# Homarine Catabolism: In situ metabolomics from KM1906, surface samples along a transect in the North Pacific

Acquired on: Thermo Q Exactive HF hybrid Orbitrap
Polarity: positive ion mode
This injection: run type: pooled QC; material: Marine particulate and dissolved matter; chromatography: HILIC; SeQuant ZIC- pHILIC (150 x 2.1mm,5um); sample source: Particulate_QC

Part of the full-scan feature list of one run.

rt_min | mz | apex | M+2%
5.44 | 166.073 | 2.7e5 | -
5.45 | 154.053 | 2.4e6 | -
5.54 | 98.091 | 2.7e5 | -
5.56 | 97.085 | 9.4e5 | -
5.56 | 90.092 | 7.9e5 | -
5.56 | 140.068 | 4.7e5 | -
5.56 | 72.082 | 4.3e5 | -
5.56 | 70.066 | 2.6e5 | -
5.59 | 100.076 | 2.5e5 | -
5.60 | 196.108 | 1.4e6 | -
5.62 | 138.055 | 1.5e8 | -
5.63 | 141.074 | 1.3e8 | 2
5.63 | 94.066 | 1.3e6 | -
5.63 | 126.067 | 3.2e5 | -
5.63 | 96.045 | 2.4e5 | -
5.65 | 199.127 | 1.3e6 | -
5.66 | 140.068 | 5.0e5 | -
5.66 | 200.134 | 3.6e5 | -
5.70 | 143.078 | 7.1e5 | -
5.70 | 119.061 | 2.5e5 | -
5.71 | 142.080 | 4.1e7 | -
5.71 | 174.022 | 2.2e6 | 6
5.71 | 139.052 | 6.0e5 | -
5.71 | 98.091 | 4.0e5 | -
5.71 | 158.118 | 3.3e5 | -
5.71 | 353.936 | 3.0e5 | -
5.73 | 83.061 | 1.1e6 | -
5.73 | 97.085 | 9.8e5 | -
5.73 | 168.088 | 2.2e5 | -
5.74 | 196.004 | 2.3e5 | -
5.76 | 139.123 | 3.4e5 | -
5.79 | 72.082 | 4.0e5 | -
5.83 | 61.040 | 5.0e5 | -
5.89 | 124.087 | 8.3e5 | -
5.92 | 61.040 | 5.8e5 | -
5.94 | 207.124 | 6.3e5 | -
5.97 | 118.123 | 3.5e5 | -
6.02 | 88.076 | 6.8e5 | -
6.08 | 343.150 | 2.4e5 | -
6.44 | 247.167 | 7.5e5 | -
6.45 | 125.071 | 2.7e5 | -
6.47 | 182.104 | 5.5e5 | -
6.50 | 62.061 | 4.3e5 | -
6.50 | 72.082 | 3.9e5 | -
6.50 | 138.049 | 3.5e5 | -
6.55 | 137.046 | 6.1e6 | -
6.59 | 150.078 | 4.1e5 | -
6.61 | 232.118 | 9.6e5 | -
6.73 | 455.189 | 8.7e5 | 5
6.74 | 125.071 | 2.6e5 | -
6.76 | 144.102 | 5.2e6 | 1
6.76 | 228.098 | 1.2e6 | -
6.78 | 86.097 | 7.1e5 | -
6.82 | 62.061 | 4.6e5 | -
6.82 | 109.077 | 2.7e5 | -
6.85 | 132.102 | 9.1e6 | -
6.85 | 212.140 | 2.6e6 | 1
6.85 | 168.150 | 8.7e5 | -
6.91 | 127.073 | 1.3e6 | -
6.91 | 124.087 | 6.8e5 | -
6.91 | 114.092 | 4.6e5 | -
6.93 | 344.139 | 4.6e5 | -
6.93 | 130.159 | 3.8e5 | -
6.93 | 339.142 | 2.7e5 | -
6.96 | 76.076 | 2.0e7 | -
6.96 | 68.130 | 9.4e5 | -
6.96 | 77.080 | 7.0e5 | -
6.96 | 118.052 | 2.6e5 | -
6.97 | 285.145 | 4.5e6 | 2
6.97 | 160.201 | 1.5e6 | -
6.97 | 169.257 | 1.4e6 | -
6.97 | 184.064 | 6.8e5 | -
6.97 | 151.144 | 4.4e5 | -
6.97 | 410.182 | 3.2e5 | -
6.97 | 84.127 | 2.9e5 | -
6.97 | 419.238 | 2.8e5 | -
6.99 | 141.031 | 2.5e5 | -
7.00 | 85.133 | 3.9e7 | -
7.00 | 66.116 | 2.5e6 | -
7.02 | 153.077 | 1.6e6 | -
7.06 | 117.049 | 2.1e7 | 1
7.06 | 112.051 | 9.9e6 | -
7.06 | 233.090 | 1.2e6 | -
7.06 | 228.092 | 1.2e6 | -
7.06 | 206.139 | 3.0e5 | -
7.06 | 223.094 | 2.3e5 | -
7.08 | 157.097 | 1.8e6 | -
7.09 | 361.161 | 5.1e5 | -
7.09 | 116.052 | 4.7e5 | -
7.09 | 95.025 | 2.4e5 | -
7.14 | 106.087 | 3.7e5 | -
7.15 | 83.061 | 9.5e5 | -
7.18 | 153.077 | 1.7e6 | -
7.18 | 150.058 | 1.3e6 | -
7.18 | 133.099 | 9.8e5 | 5
7.18 | 141.031 | 5.5e5 | -
7.18 | 133.032 | 3.2e5 | -
7.18 | 160.097 | 2.7e5 | -
7.20 | 152.071 | 1.2e6 | -
7.20 | 162.113 | 9.9e5 | -
7.20 | 86.097 | 6.2e5 | -
7.20 | 146.980 | 3.4e5 | -
7.23 | 136.051 | 4.7e5 | -
7.24 | 87.094 | 3.8e5 | -
7.24 | 70.066 | 2.5e5 | -
7.29 | 180.008 | 1.2e6 | -
7.29 | 179.005 | 5.8e5 | -
7.29 | 189.124 | 4.3e5 | -
7.29 | 72.081 | 3.7e5 | -
7.30 | 141.074 | 4.1e5 | -
7.33 | 62.061 | 5.7e5 | -
7.38 | 181.012 | 5.9e7 | -
7.38 | 170.970 | 3.4e5 | -
7.39 | 164.057 | 4.9e5 | -
7.39 | 86.061 | 4.0e5 | -
7.39 | 234.077 | 3.2e5 | -
7.44 | 176.140 | 1.4e6 | -
7.44 | 152.057 | 5.1e5 | -
7.44 | 228.196 | 2.7e5 | -
7.47 | 190.108 | 8.6e5 | -
7.48 | 118.087 | 3.8e8 | -
7.48 | 141.066 | 3.0e6 | -
7.48 | 235.165 | 4.8e5 | -
7.48 | 117.754 | 3.6e5 | -
7.48 | 118.420 | 3.6e5 | -
7.48 | 209.085 | 2.4e5 | -
7.48 | 126.104 | 2.3e5 | -
7.50 | 124.100 | 4.4e7 | -
7.50 | 204.123 | 1.9e6 | -
7.50 | 119.084 | 1.4e6 | -
7.50 | 123.103 | 4.0e5 | -
7.50 | 139.123 | 3.8e5 | -
7.50 | 177.143 | 2.2e5 | -
7.51 | 94.066 | 6.2e5 | -
7.51 | 205.097 | 4.6e5 | -
7.53 | 123.097 | 1.1e6 | -
7.54 | 118.066 | 1.4e6 | -
7.56 | 188.071 | 5.6e5 | -
7.57 | 87.092 | 2.4e5 | -
7.61 | 115.123 | 2.9e5 | -
7.64 | 242.150 | 4.4e5 | -
7.65 | 152.057 | 4.3e6 | -
7.65 | 183.077 | 3.4e5 | -
7.66 | 268.104 | 1.3e6 | -
7.66 | 276.196 | 9.7e5 | -
7.70 | 139.143 | 3.6e5 | -
7.71 | 314.146 | 2.8e5 | -
7.71 | 100.076 | 2.5e5 | -
7.71 | 153.060 | 2.2e5 | -
7.73 | 269.088 | 1.3e6 | -
7.74 | 291.070 | 2.3e5 | -
7.79 | 137.046 | 5.1e6 | -
7.82 | 139.143 | 5.0e5 | -
7.83 | 139.050 | 3.7e5 | -
7.88 | 83.061 | 8.7e5 | -
7.90 | 160.097 | 7.3e5 | -
7.90 | 70.066 | 2.2e5 | -
7.91 | 118.065 | 1.2e6 | -
7.93 | 176.111 | 2.4e5 | -
7.93 | 130.050 | 2.4e5 | -
8.00 | 175.108 | 2.9e6 | -
8.00 | 118.065 | 1.3e6 | -
8.00 | 94.066 | 5.4e5 | -
8.00 | 97.084 | 4.6e5 | -
8.00 | 124.100 | 3.5e5 | -
8.02 | 138.055 | 3.1e7 | -
8.02 | 158.081 | 1.2e6 | -
8.05 | 201.025 | 6.3e5 | 10
8.14 | 118.065 | 1.2e6 | -
8.15 | 176.128 | 5.4e5 | -
8.18 | 118.065 | 1.2e6 | -
8.20 | 347.145 | 7.0e6 | -
8.20 | 182.067 | 2.7e5 | -
8.24 | 112.051 | 2.4e6 | -
8.24 | 244.093 | 1.1e6 | -
8.30 | 97.077 | 2.3e5 | -
8.32 | 143.082 | 3.6e6 | 1
8.32 | 104.071 | 2.7e6 | -
8.32 | 185.092 | 4.4e5 | -
8.33 | 139.123 | 2.9e5 | -
8.35 | 92.037 | 8.5e5 | -
8.35 | 174.113 | 2.4e5 | -
8.37 | 209.084 | 4.9e5 | -
8.38 | 171.113 | 1.1e6 | -
8.38 | 221.084 | 2.7e5 | -
8.40 | 162.113 | 2.2e7 | -
8.40 | 122.081 | 2.6e6 | -
8.40 | 176.092 | 9.4e5 | -
8.40 | 170.118 | 4.9e5 | -
8.41 | 177.036 | 7.9e5 | -
8.42 | 118.065 | 1.4e6 | -
8.44 | 152.057 | 3.0e7 | 1
8.44 | 155.054 | 1.5e7 | -
8.44 | 174.039 | 1.5e6 | -
8.44 | 325.088 | 5.2e5 | -
8.44 | 100.076 | 2.7e5 | -
8.44 | 306.104 | 2.4e5 | -
8.45 | 328.086 | 5.2e5 | -
8.47 | 153.054 | 5.9e5 | -
8.48 | 197.115 | 4.6e5 | -
